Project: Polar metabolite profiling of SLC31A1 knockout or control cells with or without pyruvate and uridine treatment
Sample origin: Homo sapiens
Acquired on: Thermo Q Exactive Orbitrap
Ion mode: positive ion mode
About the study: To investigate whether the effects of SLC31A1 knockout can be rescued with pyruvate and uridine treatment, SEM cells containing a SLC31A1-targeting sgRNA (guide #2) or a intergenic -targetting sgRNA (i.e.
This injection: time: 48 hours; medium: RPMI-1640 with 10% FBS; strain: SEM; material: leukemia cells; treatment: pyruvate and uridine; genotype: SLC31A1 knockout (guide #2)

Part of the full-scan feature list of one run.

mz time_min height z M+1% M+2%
692.552 1.73 4.4e5 1 41 -
788.608 1.76 1.3e7 - - -
524.371 1.78 1.9e6 1 28 -
522.355 1.78 5.7e5 1 35 -
496.339 1.80 8.2e5 1 31 -
720.583 1.85 5.9e5 - - -
789.612 1.90 5.9e6 1 27 -
335.105 2.03 5.0e6 1 16 2
160.043 2.03 3.4e6 1 8 4
176.070 2.03 2.0e6 1 14 -
87.623 2.03 5.3e5 - - -
228.195 2.05 2.5e6 1 14 -
264.078 2.05 9.5e5 - - -
251.185 2.05 8.7e5 1 15 -
226.180 2.10 3.4e6 1 14 -
84.508 2.10 9.1e5 - - -
459.067 2.13 2.2e6 1 24 8
244.190 2.13 2.1e6 1 13 -
343.294 2.15 7.1e5 1 24 -
212.164 2.20 7.0e5 1 13 -
249.134 2.22 1.4e6 1 12 -
184.060 2.25 9.9e5 1 8 -
222.031 2.25 5.7e5 - - -
445.051 2.27 6.2e5 1 21 -
774.629 2.27 5.8e5 - - -
239.066 2.30 1.0e7 1 11 1
192.159 2.30 2.8e6 1 10 -
238.082 2.30 2.8e6 1 11 -
348.063 2.30 2.1e6 1 17 5
239.149 2.30 1.6e6 1 10 -
404.074 2.30 1.0e6 1 13 -
325.102 2.30 9.1e5 1 15 -
813.677 2.30 8.0e5 1 58 -
256.175 2.30 4.7e5 - - -
195.123 2.40 3.0e6 1 9 -
214.107 2.45 7.2e5 1 14 -
431.035 2.45 4.9e5 1 23 -
121.076 2.52 1.9e6 1 10 -
138.091 2.52 1.1e6 1 11 -
114.091 2.52 5.6e5 - - -
216.123 2.52 5.5e5 - - -
199.096 2.52 5.5e5 - - -
167.081 2.55 2.8e7 1 8 -
351.081 2.55 4.6e5 1 18 -
366.074 2.57 3.4e6 1 17 -
151.096 2.60 1.2e6 - - -
323.086 2.60 1.0e6 1 17 -
279.097 2.60 5.4e5 1 18 -
251.102 2.65 5.6e5 1 15 -
124.063 2.67 1.1e6 - - -
190.097 2.75 2.7e6 1 10 -
183.076 2.75 2.3e6 1 9 -
169.097 2.75 1.8e6 1 9 -
201.087 2.75 1.0e6 1 8 -
417.019 2.75 8.8e5 - - -
149.071 2.77 5.1e6 1 11 -
102.055 2.77 2.3e6 1 4 -
144.982 2.77 8.4e5 - - -
155.081 2.80 2.9e6 1 7 -
256.093 2.80 1.8e6 1 10 -
123.055 2.85 2.1e6 1 9 -
200.055 2.85 4.9e5 - - -
313.102 2.95 9.0e5 1 15 -
304.299 2.95 5.4e5 - - -
156.065 3.02 1.1e6 1 9 -
125.071 3.02 7.1e5 - - -
166.097 3.05 3.3e7 1 9 -
594.040 3.05 1.2e6 1 25 13
297.107 3.07 4.5e5 - - -
466.906 3.12 1.5e6 1 16 21
878.870 3.12 1.3e6 1 36 30
450.932 3.15 3.8e6 1 17 12
873.914 3.15 1.7e6 1 36 32
185.082 3.15 4.4e5 - - -
137.071 3.19 1.8e6 1 8 -
290.086 3.19 1.4e6 1 12 -
139.087 3.19 1.3e6 1 8 -
185.092 3.22 8.1e7 1 8 1
289.091 3.22 5.3e6 1 13 3
127.039 3.22 4.4e6 1 8 -
201.087 3.22 7.4e5 1 10 -
186.076 3.22 6.8e5 - - -
101.071 3.22 6.3e5 - - -
477.949 3.24 1.5e6 1 17 18
186.089 3.24 5.6e5 - - -
410.939 3.27 5.0e5 - - -
195.076 3.29 9.4e5 1 11 -
170.081 3.32 1.8e6 1 10 -
359.107 3.37 1.2e6 - - -
113.071 3.39 8.8e5 1 9 -
232.154 3.46 1.6e6 1 12 -
445.976 3.54 2.8e7 1 18 12
127.086 3.54 1.7e6 - - -
841.940 3.54 5.3e5 - - -
232.081 3.68 1.2e6 1 11 -
172.060 3.71 2.6e6 1 8 -
213.087 3.71 1.8e6 - - -
180.087 3.81 3.9e6 1 8 -
130.050 3.86 5.2e5 - - -
343.112 3.88 3.5e6 1 15 3
257.076 3.91 3.2e7 - - -
74.060 3.91 5.2e5 - - -
258.080 4.00 3.6e6 - - -
130.050 4.00 8.3e5 1 5 -
136.062 4.10 2.2e6 1 5 -
143.081 4.13 1.7e6 1 6 -
114.066 4.13 5.1e5 - - -
83.060 4.23 9.1e5 - - -
289.055 4.25 4.3e6 1 11 2
114.066 4.25 1.0e6 - - -
117.085 4.27 4.8e5 1 5 -
89.996 4.35 4.8e5 - - -
120.065 4.57 5.2e5 - - -
148.060 4.60 1.9e6 - - -
89.997 4.67 6.7e5 - - -
812.972 4.69 1.0e6 1 32 -
378.967 4.69 6.5e5 - - -
166.086 4.77 5.9e6 1 0 -
129.105 4.77 4.3e6 - - -
120.081 4.77 2.3e6 1 7 -
176.113 4.79 7.6e6 - - -
201.087 4.79 1.1e6 - - -
83.060 4.79 1.0e6 - - -
186.076 4.79 8.9e5 1 9 -
120.065 4.79 6.4e5 1 5 -
167.089 4.79 5.7e5 1 6 7
175.110 4.79 5.4e5 - - -
88.076 4.82 4.7e5 1 6 -
202.071 4.87 9.2e5 1 9 -
130.159 4.99 6.5e5 1 9 -
414.004 5.02 4.4e7 1 17 8
809.972 5.02 1.3e7 1 35 23
220.118 5.02 3.2e6 1 10 -
89.997 5.02 6.4e5 - - -
173.092 5.11 1.8e6 1 8 -
353.115 5.34 9.4e5 1 18 5
129.105 5.36 1.5e6 - - -
415.096 5.36 1.2e6 1 18 4
431.091 5.36 9.9e5 1 16 4
438.058 5.36 5.3e5 1 18 -
301.048 5.39 2.3e6 1 11 4
192.087 5.41 1.2e6 1 7 -
132.102 5.43 1.2e7 - - -
139.119 5.43 7.9e6 - - -
155.081 5.43 5.8e5 1 8 -
83.060 5.46 9.7e5 - - -
127.061 5.46 5.4e5 - - -
204.123 5.56 3.1e6 1 9 -
119.090 5.58 6.4e5 - - -
245.065 5.61 7.9e5 1 12 -
263.076 5.63 1.9e6 - - -
92.110 5.73 1.6e6 - - -
118.086 5.78 2.3e7 1 5 -
132.102 5.78 1.8e7 1 7 -
139.119 5.78 1.2e7 - - -
102.055 5.78 1.0e7 - - -
86.096 5.78 4.3e6 1 5 -
283.038 5.78 6.0e5 - - -
231.097 5.80 2.1e6 1 10 -
90.055 5.80 4.9e5 - - -
186.095 5.80 4.8e5 - - -
83.060 5.83 1.2e6 - - -
102.055 5.85 1.4e7 - - -
144.982 5.85 4.8e5 - - -
156.072 5.88 1.6e6 - - -
138.076 5.98 6.1e5 - - -
102.055 6.05 2.4e7 1 5 -
188.070 6.05 2.4e6 1 12 -
143.081 6.05 1.2e6 - - -
548.010 6.05 8.1e5 1 24 13
138.076 6.05 5.8e5 - - -
72.044 6.05 4.6e5 - - -
203.103 6.07 8.4e6 1 8 22
150.058 6.07 3.8e6 - - -
516.037 6.07 4.7e5 1 29 11
138.048 6.15 2.3e6 - - -
103.058 6.15 1.0e6 1 11 -
119.081 6.15 8.0e5 1 6 -
156.072 6.17 7.8e6 - - -
150.058 6.17 4.0e6 1 7 7
133.032 6.17 1.7e6 - - -
83.060 6.22 1.1e6 - - -
184.108 6.27 8.9e5 1 11 -
159.076 6.27 5.5e5 1 9 -
141.066 6.29 5.6e5 - - -
102.055 6.44 1.2e7 - - -
134.081 6.59 1.3e6 1 6 -
814.928 6.64 1.3e6 - - -
418.960 6.64 1.2e6 - - -
202.119 6.74 5.4e5 - - -
158.154 6.77 8.3e5 1 11 -
166.097 6.79 5.6e5 1 8 -
120.065 6.81 2.7e7 1 5 -
203.139 6.81 8.7e5 1 10 -
84.044 6.81 6.5e5 - - -
219.097 6.81 5.4e5 - - -
273.071 6.81 4.6e5 - - -
165.051 6.86 6.2e5 - - -
245.076 6.86 5.5e5 1 10 -
139.050 6.86 5.1e5 - - -
